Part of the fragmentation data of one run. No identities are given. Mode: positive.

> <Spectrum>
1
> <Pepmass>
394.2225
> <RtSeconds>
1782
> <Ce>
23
50.9790 <73>; 121.9184 <74>; 143.8921 <73>; 145.9537 <64>; 228.9707 <100>; 334.7997 <75>
END

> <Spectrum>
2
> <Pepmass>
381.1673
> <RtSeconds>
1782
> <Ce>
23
70.9755 <6>; 78.1059 <5>; 234.9263 <6>; 256.2397 <5>; 381.1675 <100>
END

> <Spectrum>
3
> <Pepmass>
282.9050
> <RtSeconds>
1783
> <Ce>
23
141.1670 <83>; 147.0271 <98>; 274.7820 <100>
END

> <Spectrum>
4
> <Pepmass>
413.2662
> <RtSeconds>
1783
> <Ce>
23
88.9785 <14>; 228.9608 <19>; 257.1100 <12>; 408.8527 <14>; 413.2660 <100>
END

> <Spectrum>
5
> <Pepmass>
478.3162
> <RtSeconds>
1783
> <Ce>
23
78.0632 <20>; 173.8604 <19>; 228.9556 <37>; 228.9714 <100>; 359.7517 <24>
END

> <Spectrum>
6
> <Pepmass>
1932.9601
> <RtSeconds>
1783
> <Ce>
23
189.7877 <82>; 205.5625 <83>; 275.8034 <92>; 355.5066 <82>; 449.4939 <94>; 461.9916 <87>; 577.6334 <86>; 706.8200 <88>
993.3016 <85>; 1014.5024 <100>
END

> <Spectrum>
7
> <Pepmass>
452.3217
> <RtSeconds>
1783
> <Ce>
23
80.8770 <28>; 95.0655 <27>; 177.1203 <30>; 228.9700 <100>
END

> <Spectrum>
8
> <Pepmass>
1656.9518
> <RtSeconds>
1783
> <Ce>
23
167.8075 <78>; 187.0533 <81>; 250.6840 <88>; 251.1828 <77>; 277.3267 <78>; 327.4918 <73>; 410.7566 <94>; 523.1268 <75>
598.6826 <91>; 683.2805 <83>; 715.4042 <79>; 833.1174 <75>; 869.5391 <75>; 1015.7205 <100>; 1047.2341 <93>; 1271.0305 <94>
1420.2443 <84>
END

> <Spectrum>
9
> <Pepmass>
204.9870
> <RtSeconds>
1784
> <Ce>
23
135.9596 <9>; 160.1205 <10>; 186.9407 <9>; 202.0896 <19>; 204.9872 <100>
END

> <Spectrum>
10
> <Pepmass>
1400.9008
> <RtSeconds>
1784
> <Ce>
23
171.9560 <81>; 179.2187 <79>; 248.0774 <88>; 250.7324 <85>; 356.8626 <78>; 486.9894 <84>; 1234.0959 <100>
END

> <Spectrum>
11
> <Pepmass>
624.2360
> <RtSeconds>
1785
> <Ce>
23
95.1296 <100>; 147.9807 <94>; 264.7435 <80>; 269.8776 <94>; 433.3967 <95>; 458.4922 <99>; 532.7928 <86>
END

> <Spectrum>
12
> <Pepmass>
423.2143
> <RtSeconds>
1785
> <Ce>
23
114.9211 <5>; 115.9102 <5>; 138.9215 <5>; 153.8888 <5>; 228.9664 <6>; 423.2136 <100>
END

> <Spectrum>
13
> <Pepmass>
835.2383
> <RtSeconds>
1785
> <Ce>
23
107.9672 <100>; 366.3863 <88>; 392.0645 <80>; 589.9096 <88>; 765.2823 <86>
END

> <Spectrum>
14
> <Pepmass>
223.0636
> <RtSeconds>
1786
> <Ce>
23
54.9575 <15>; 70.0266 <15>; 96.9870 <12>; 107.0778 <15>; 112.9861 <16>; 196.0391 <15>; 223.0631 <100>
END

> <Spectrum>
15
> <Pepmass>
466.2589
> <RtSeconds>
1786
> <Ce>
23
54.0565 <70>; 165.8943 <83>; 228.9684 <97>; 265.9032 <88>; 366.2332 <100>
END

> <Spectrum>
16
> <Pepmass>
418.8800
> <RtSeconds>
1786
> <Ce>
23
79.9574 <77>; 165.1103 <77>; 213.0583 <70>; 228.9680 <100>; 232.9741 <86>; 355.0162 <81>; 407.3188 <84>
END

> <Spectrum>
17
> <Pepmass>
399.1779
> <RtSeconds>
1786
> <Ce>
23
56.9510 <2>; 90.1041 <2>; 94.0942 <2>; 390.3742 <2>; 399.1778 <100>
END

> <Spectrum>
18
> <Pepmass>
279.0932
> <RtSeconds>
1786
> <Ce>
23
72.0804 <7>; 95.8702 <7>; 103.8815 <7>; 228.9655 <10>; 279.0930 <100>
END

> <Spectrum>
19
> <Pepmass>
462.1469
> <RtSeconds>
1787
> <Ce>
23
54.9775 <27>; 67.9006 <28>; 68.0776 <28>; 106.0220 <27>; 115.8578 <29>; 173.1386 <31>; 201.1257 <25>; 202.0895 <63>
228.9608 <100>; 228.9763 <44>; 296.9082 <27>; 316.1035 <27>; 340.8930 <32>; 406.2793 <28>; 407.3961 <32>; 425.7942 <30>
END

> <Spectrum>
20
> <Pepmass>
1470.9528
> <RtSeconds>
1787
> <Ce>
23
157.9133 <43>; 202.0892 <100>; 429.7223 <49>; 653.0394 <42>
END

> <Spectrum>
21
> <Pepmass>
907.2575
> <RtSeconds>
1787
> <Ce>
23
107.9669 <68>; 127.1014 <55>; 165.1595 <62>; 355.0682 <100>; 692.9863 <62>
END

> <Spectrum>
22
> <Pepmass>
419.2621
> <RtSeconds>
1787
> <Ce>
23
65.0486 <91>; 225.2599 <93>; 244.9073 <100>; 369.4445 <96>
END

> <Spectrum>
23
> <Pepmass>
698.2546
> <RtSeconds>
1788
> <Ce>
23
90.1259 <18>; 123.9171 <17>; 152.1058 <18>; 202.0779 <100>; 203.0857 <22>; 206.8591 <18>; 228.9686 <26>; 239.0947 <25>
247.9803 <18>; 257.2918 <19>; 295.1030 <37>; 369.1228 <35>
END

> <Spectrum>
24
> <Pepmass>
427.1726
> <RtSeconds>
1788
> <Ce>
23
145.1628 <14>; 187.9456 <15>; 202.0778 <100>; 203.0813 <20>; 253.9476 <16>; 296.1164 <17>; 296.8780 <16>; 427.1733 <87>
END

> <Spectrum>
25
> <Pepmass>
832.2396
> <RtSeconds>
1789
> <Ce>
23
125.1531 <11>; 149.0451 <8>; 202.0783 <42>; 203.0827 <9>; 221.0847 <17>; 239.0951 <17>; 281.0522 <15>; 299.0623 <29>
355.0700 <100>; 358.8825 <11>; 359.0294 <12>; 415.0338 <12>; 427.7521 <8>; 429.0883 <18>; 433.6595 <8>; 638.3812 <8>
651.1199 <8>
END

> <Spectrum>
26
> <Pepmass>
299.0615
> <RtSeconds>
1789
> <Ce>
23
197.1234 <16>; 202.0777 <100>; 217.2649 <19>; 228.9656 <19>; 278.1578 <17>; 299.0640 <16>
END

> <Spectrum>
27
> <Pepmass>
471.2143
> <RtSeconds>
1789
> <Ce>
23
136.0274 <9>; 192.2041 <10>; 202.0779 <71>; 302.2262 <11>; 408.9553 <10>; 471.2133 <100>
END

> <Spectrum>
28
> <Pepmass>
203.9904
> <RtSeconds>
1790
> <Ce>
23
68.0869 <11>; 88.0267 <13>; 88.9783 <11>; 116.1568 <12>; 202.0778 <56>; 203.9906 <100>
END

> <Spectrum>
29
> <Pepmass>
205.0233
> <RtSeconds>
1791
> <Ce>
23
53.0324 <9>; 88.9782 <30>; 112.0247 <9>; 205.0229 <100>
END

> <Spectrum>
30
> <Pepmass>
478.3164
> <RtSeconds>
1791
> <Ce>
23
63.9249 <74>; 214.8374 <70>; 228.9716 <100>; 243.0910 <71>; 313.7834 <73>; 320.9567 <67>; 335.3629 <65>; 338.9486 <81>
415.0860 <73>
END

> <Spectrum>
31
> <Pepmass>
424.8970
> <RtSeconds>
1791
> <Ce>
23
95.9142 <91>; 211.9318 <86>; 254.0952 <89>; 267.0063 <100>
END

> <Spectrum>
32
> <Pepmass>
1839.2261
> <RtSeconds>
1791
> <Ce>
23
212.3342 <58>; 228.9658 <100>; 269.5478 <64>; 301.3499 <56>; 320.8522 <57>; 337.6827 <51>; 355.1630 <62>; 410.5927 <52>
494.8219 <62>; 550.7026 <57>; 579.1208 <56>; 743.4168 <56>; 801.0893 <58>; 851.5104 <54>; 1025.1851 <63>
END

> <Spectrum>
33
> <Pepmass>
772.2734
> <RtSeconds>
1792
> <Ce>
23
80.9479 <100>; 104.1192 <74>; 249.7365 <75>; 476.0103 <81>; 489.1243 <73>; 498.7928 <77>; 510.3860 <73>; 606.9619 <95>
END

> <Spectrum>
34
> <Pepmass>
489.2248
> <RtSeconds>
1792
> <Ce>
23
60.2900 <6>; 76.9503 <6>; 190.3411 <6>; 202.6184 <7>; 323.4238 <6>; 339.2570 <6>; 458.5704 <6>; 489.2244 <100>
END

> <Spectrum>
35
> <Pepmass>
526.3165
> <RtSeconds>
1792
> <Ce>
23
57.3984 <47>; 63.5931 <38>; 79.2727 <44>; 81.6399 <46>; 83.6085 <45>; 94.8348 <41>; 101.2704 <42>; 109.5501 <44>
113.8349 <47>; 114.7924 <43>; 128.7178 <55>; 130.1153 <40>; 167.3767 <46>; 202.0894 <100>
END

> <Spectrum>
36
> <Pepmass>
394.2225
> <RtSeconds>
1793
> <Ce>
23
53.2056 <83>; 57.6939 <84>; 77.7059 <93>; 89.5373 <79>; 121.5381 <85>; 147.3395 <81>; 345.4973 <100>
END

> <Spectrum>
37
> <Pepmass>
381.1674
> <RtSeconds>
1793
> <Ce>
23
51.9177 <6>; 88.9785 <6>; 176.9431 <5>; 228.9701 <6>; 368.1226 <6>; 381.1671 <100>
END

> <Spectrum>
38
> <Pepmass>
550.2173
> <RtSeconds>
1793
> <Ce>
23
66.3331 <17>; 90.6248 <16>; 116.5349 <19>; 154.3739 <18>; 159.4983 <18>; 163.5700 <18>; 203.0856 <100>; 315.0805 <17>
443.7478 <18>
END

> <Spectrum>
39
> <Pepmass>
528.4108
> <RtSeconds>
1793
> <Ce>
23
96.9723 <90>; 134.0348 <82>; 136.9936 <86>; 265.7624 <89>; 267.0372 <84>; 316.0375 <96>; 368.1365 <84>; 416.7566 <100>
END

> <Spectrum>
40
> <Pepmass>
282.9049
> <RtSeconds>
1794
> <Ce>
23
70.9615 <86>; 85.9593 <91>; 96.1103 <86>; 98.1042 <88>; 100.0322 <93>; 228.9692 <100>
END

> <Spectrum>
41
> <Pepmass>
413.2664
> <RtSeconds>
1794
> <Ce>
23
50.9551 <12>; 94.9547 <11>; 100.0381 <11>; 126.0743 <12>; 198.9195 <12>; 228.1681 <12>; 377.1344 <11>; 394.0258 <11>
413.2657 <100>
END

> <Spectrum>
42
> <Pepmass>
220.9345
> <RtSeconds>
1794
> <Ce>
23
90.9767 <100>
END

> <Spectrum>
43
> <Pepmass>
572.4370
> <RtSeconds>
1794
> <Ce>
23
63.6075 <76>; 95.7419 <83>; 99.9274 <98>; 113.2028 <79>; 115.7303 <100>; 130.7022 <84>; 147.3583 <96>
END

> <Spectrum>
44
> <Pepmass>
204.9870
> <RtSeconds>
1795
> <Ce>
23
88.9781 <13>; 125.0425 <7>; 157.0770 <8>; 204.9868 <100>
END

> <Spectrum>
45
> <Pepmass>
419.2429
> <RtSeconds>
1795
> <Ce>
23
88.9781 <93>; 98.0557 <76>; 142.9026 <76>; 160.8404 <100>; 248.8571 <89>; 290.6839 <92>; 328.3231 <83>; 340.9321 <84>
END

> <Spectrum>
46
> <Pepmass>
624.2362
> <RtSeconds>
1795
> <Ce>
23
92.8586 <100>; 101.1275 <84>; 102.8654 <90>; 107.9661 <95>; 413.1486 <88>
END

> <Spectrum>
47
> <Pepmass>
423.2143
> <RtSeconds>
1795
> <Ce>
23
55.3285 <5>; 57.2331 <4>; 61.2879 <5>; 77.3906 <5>; 82.5667 <5>; 133.4795 <5>; 217.5703 <5>; 228.9635 <6>
266.6914 <5>; 290.2556 <5>; 423.2132 <100>
END

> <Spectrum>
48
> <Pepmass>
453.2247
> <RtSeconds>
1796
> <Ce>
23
55.0551 <20>; 93.8923 <20>; 189.1004 <19>; 228.9663 <100>; 453.2260 <83>
END

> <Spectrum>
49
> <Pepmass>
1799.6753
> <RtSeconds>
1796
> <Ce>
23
159.2806 <64>; 169.5094 <72>; 219.9172 <72>; 270.6544 <68>; 416.7654 <80>; 561.3781 <100>; 672.3831 <73>; 833.4484 <80>
1611.5554 <84>
END

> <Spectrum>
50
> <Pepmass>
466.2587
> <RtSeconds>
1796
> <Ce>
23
64.1308 <52>; 64.2540 <47>; 66.9964 <48>; 70.1541 <60>; 81.7818 <53>; 83.8038 <45>; 89.8876 <45>; 96.3451 <48>
125.4576 <45>; 128.4297 <51>; 129.3130 <48>; 133.7875 <47>; 136.3737 <43>; 202.0896 <100>; 234.6290 <45>
END

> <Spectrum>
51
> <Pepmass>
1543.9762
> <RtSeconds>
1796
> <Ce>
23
155.2286 <71>; 156.6992 <74>; 356.1824 <89>; 392.3242 <100>; 492.3914 <79>; 526.3899 <77>; 1073.0128 <82>
END

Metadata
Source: Homo sapiens
Mass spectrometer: Thermo Orbitrap Exploris 240
Preparation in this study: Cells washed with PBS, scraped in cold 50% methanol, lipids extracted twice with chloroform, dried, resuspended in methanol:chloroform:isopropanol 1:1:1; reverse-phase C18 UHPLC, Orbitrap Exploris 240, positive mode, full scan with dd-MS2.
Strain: HFF-hTERT fibroblasts
Time: 24 hours post infection
Treatment: HCMV infection (TB40/E-GFP)
Material: cultured fibroblast cells
Dataset: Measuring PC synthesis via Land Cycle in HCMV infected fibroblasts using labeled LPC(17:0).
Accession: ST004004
